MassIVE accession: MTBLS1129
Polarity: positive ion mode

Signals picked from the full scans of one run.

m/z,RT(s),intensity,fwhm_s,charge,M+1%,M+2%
341.264,427,4.0e3,4,1,21,-
354.280,427,3.7e3,3,-,-,-
372.286,427,6.2e3,3,1,19,-
201.975,427,3.7e3,113,-,-,-
385.298,427,2.9e3,4,-,-,-
350.305,427,2.9e3,3,1,30,-
234.040,428,5.5e3,8,1,18,-
297.240,428,5.3e3,6,1,20,-
577.519,428,3.2e3,14,-,-,-
359.238,428,3.0e3,10,-,-,-
577.524,429,3.0e3,2,-,-,-
450.314,429,6.6e3,3,-,-,-
344.260,429,4.8e3,5,-,-,-
471.328,429,3.0e3,7,-,-,-
706.523,430,4.4e3,4,1,48,-
317.205,430,3.0e3,11,-,-,-
786.599,430,5.1e3,15,-,-,-
218.151,431,3.9e3,3,-,-,-
396.285,432,4.1e3,3,1,28,-
388.391,432,5.9e3,3,1,26,-
325.200,432,5.7e3,3,1,31,36
606.554,432,3.2e3,27,-,-,-
359.150,433,6.9e3,3,-,-,-
285.221,433,6.0e3,3,-,-,-
409.165,433,3.8e3,4,1,26,-
347.191,433,3.3e3,3,-,-,-
735.415,433,1.2e4,3,1,55,13
357.141,433,4.1e3,6,-,-,-
300.289,433,1.1e4,4,1,19,-
751.390,433,3.5e3,3,-,-,-
252.640,433,5.0e3,3,-,-,-
167.987,434,3.4e3,17,-,-,-
383.199,434,3.4e3,3,-,-,-
145.954,434,3.1e3,58,-,-,-
508.377,435,1.2e4,3,1,26,-
104.106,435,6.3e3,4,-,-,-
472.366,435,4.1e3,3,-,-,-
526.314,435,7.7e3,10,1,27,-
526.309,436,7.1e3,4,1,29,-
445.120,436,3.3e3,3,1,35,-
359.238,436,2.9e3,4,-,-,-
374.304,436,2.9e3,8,-,-,-
234.040,436,6.3e3,7,-,-,-
282.277,436,3.0e3,4,-,-,-
218.148,436,3.1e3,3,-,-,-
261.127,437,6.0e3,5,-,-,-
279.229,437,1.0e4,3,-,-,-
284.910,437,3.3e3,8,-,-,-
218.151,438,3.4e3,4,-,-,-
261.130,438,6.1e3,3,1,13,-
273.152,438,3.1e3,8,-,-,-
492.344,439,1.2e4,4,-,-,-
340.392,439,4.8e3,4,-,-,-
383.203,439,3.5e3,4,-,-,-
338.346,439,3.0e3,3,-,-,-
534.396,440,4.0e3,3,-,-,-
279.233,440,1.1e4,7,-,-,-
536.406,440,9.8e3,4,-,-,-
377.263,440,4.2e3,3,-,-,-
317.176,440,3.9e3,2,-,-,-
355.284,440,3.7e3,9,-,-,-
311.255,441,4.8e3,7,1,23,-
407.273,441,3.3e3,4,1,27,-
398.301,441,1.3e4,3,1,35,-
376.319,441,5.5e3,3,-,-,-
790.554,441,3.0e3,35,-,-,-
414.267,441,2.9e3,9,-,-,-
344.260,442,7.2e3,4,-,-,-
261.130,442,6.9e3,3,-,-,-
399.302,442,4.1e3,3,-,-,-
348.286,442,1.1e4,3,1,22,-
184.985,443,9.4e3,64,-,-,-
143.959,443,7.1e3,23,-,-,-
437.193,443,5.6e3,50,-,-,-
217.104,444,8.9e3,37,-,-,-
337.102,444,6.1e3,42,-,-,-
305.248,444,3.3e3,1,-,-,-
261.127,444,6.6e3,4,-,-,-
786.590,444,6.5e3,2,-,-,-
450.289,444,5.0e3,8,-,-,-
735.419,444,4.9e3,3,1,36,-
186.980,444,3.7e3,35,-,-,-
492.351,445,3.7e3,4,-,-,-
149.082,445,6.2e3,70,-,-,-
515.360,445,3.2e3,5,-,-,-
383.200,445,3.7e3,6,-,-,-
471.330,446,3.4e3,15,-,-,-
752.515,447,3.9e3,25,-,-,-
435.181,447,9.3e3,4,1,25,-
383.167,447,8.1e3,3,-,-,-
538.341,447,4.3e3,5,-,-,-
717.414,447,4.0e3,3,1,48,-
115.053,447,3.0e3,3,-,-,-
128.062,447,2.9e3,2,-,-,-
351.217,448,1.8e4,3,1,33,15
293.224,448,7.6e3,3,1,24,-
786.598,448,7.5e3,18,-,-,-
352.214,448,4.8e3,3,-,-,-
452.173,448,4.2e3,3,-,-,-
247.167,448,4.1e3,6,-,-,-
460.266,448,3.8e3,13,-,-,-
389.176,448,3.4e3,3,-,-,-
808.575,448,3.2e3,4,1,47,-
783.562,448,3.2e3,5,-,-,-
259.166,448,3.1e3,4,-,-,-
269.224,448,2.9e3,4,-,-,-
450.296,448,5.0e3,3,-,-,-
453.160,448,4.5e3,5,1,28,41
189.112,449,3.1e3,46,-,-,-
229.139,449,6.6e3,10,-,-,-
577.518,449,3.6e3,19,-,-,-
310.309,449,3.5e3,3,-,-,-
515.353,449,3.1e3,18,-,-,-
378.299,449,7.3e3,2,-,-,-
110.070,449,4.9e3,13,-,-,-
679.417,449,4.8e3,3,1,35,-
562.422,449,4.3e3,4,1,34,-
384.306,449,3.6e3,15,-,-,-
163.097,449,3.4e3,54,-,-,-
256.263,450,1.5e4,5,-,-,-
332.332,450,1.7e4,2,-,-,-
393.211,450,9.6e3,3,-,-,-
241.883,450,9.0e3,1,-,-,-
280.095,450,8.4e3,15,-,-,-
362.902,450,8.2e3,3,-,-,-
515.127,450,5.7e3,2,-,-,-
77.037,450,5.5e3,2,-,-,-
516.383,451,4.6e3,33,-,-,-
236.070,451,3.0e3,15,-,-,-
133.063,451,5.0e3,120,-,-,-
218.148,451,3.5e3,12,-,-,-
451.102,451,3.1e3,4,1,42,-
261.130,451,6.6e3,5,-,-,-
359.238,451,4.1e3,13,-,-,-
334.202,452,5.1e3,3,1,17,-
471.329,452,4.2e3,10,-,-,-
310.310,452,4.2e3,3,1,30,-
352.176,452,1.3e4,3,1,22,35
786.593,452,8.7e3,4,-,-,-
318.223,452,4.9e3,3,1,34,-
284.910,452,4.5e3,14,-,-,-
293.177,452,4.0e3,3,-,-,-
312.152,452,3.5e3,3,-,-,-
219.210,452,1.3e4,3,1,17,-
238.222,452,5.7e3,2,-,-,-
313.147,452,4.5e3,3,1,23,-
735.670,453,1.3e4,3,-,-,-
378.182,453,3.7e3,3,2,52,-
368.198,453,1.1e4,2,2,46,-
455.179,453,9.7e3,3,-,-,-
159.075,453,6.5e3,3,-,-,-
633.516,453,6.1e3,4,1,43,-
332.294,453,3.9e3,3,-,-,-
714.740,453,3.8e3,2,-,-,-
753.357,453,3.6e3,3,-,-,-
325.139,453,3.6e3,3,-,-,-
529.251,453,3.0e3,3,-,-,-
721.190,454,1.1e4,2,-,-,-
377.184,454,7.8e3,3,2,50,-
484.471,454,4.2e3,4,1,29,-
804.397,454,6.4e3,3,1,57,20
354.289,454,5.9e3,8,-,-,-
757.380,454,7.9e3,3,-,-,-
787.407,454,4.8e3,3,1,41,-
743.418,455,1.3e4,2,1,28,-
411.180,455,9.7e3,5,-,-,-
223.167,455,7.4e3,3,-,-,-
209.153,455,6.1e3,3,-,-,-
121.100,455,5.5e3,3,-,-,-
577.518,455,5.1e3,17,1,41,-
167.107,455,4.2e3,3,-,-,-
117.069,455,4.0e3,3,-,-,-
400.171,455,3.1e3,4,-,-,-
739.397,455,3.1e3,4,-,-,-
347.184,455,3.0e3,3,-,-,-
173.129,455,3.0e3,3,-,-,-
207.136,455,1.6e4,3,1,13,-
627.533,455,1.2e4,42,1,46,-
259.203,455,1.1e4,3,1,20,-
603.533,455,9.0e3,18,1,36,-
128.061,455,8.0e3,4,-,-,-
203.178,455,7.9e3,3,-,-,-
177.162,455,7.2e3,3,1,17,-
115.053,455,7.2e3,3,-,-,-
733.380,455,7.1e3,3,1,54,-
755.371,455,7.1e3,3,1,35,104
131.084,455,6.7e3,3,-,-,-
185.129,455,6.3e3,1,-,-,-
780.551,455,6.2e3,3,1,42,-
835.661,455,6.1e3,4,1,57,21
191.178,455,5.1e3,3,-,-,-
91.054,455,5.1e3,3,-,-,-
346.272,455,5.0e3,3,-,-,-
105.069,455,4.8e3,3,-,-,-
850.552,455,4.7e3,4,1,43,-
175.147,455,4.6e3,2,-,-,-
151.147,455,4.4e3,3,-,-,-
161.095,455,4.4e3,3,-,-,-
189.124,455,4.3e3,3,-,-,-
193.123,455,4.3e3,2,-,-,-
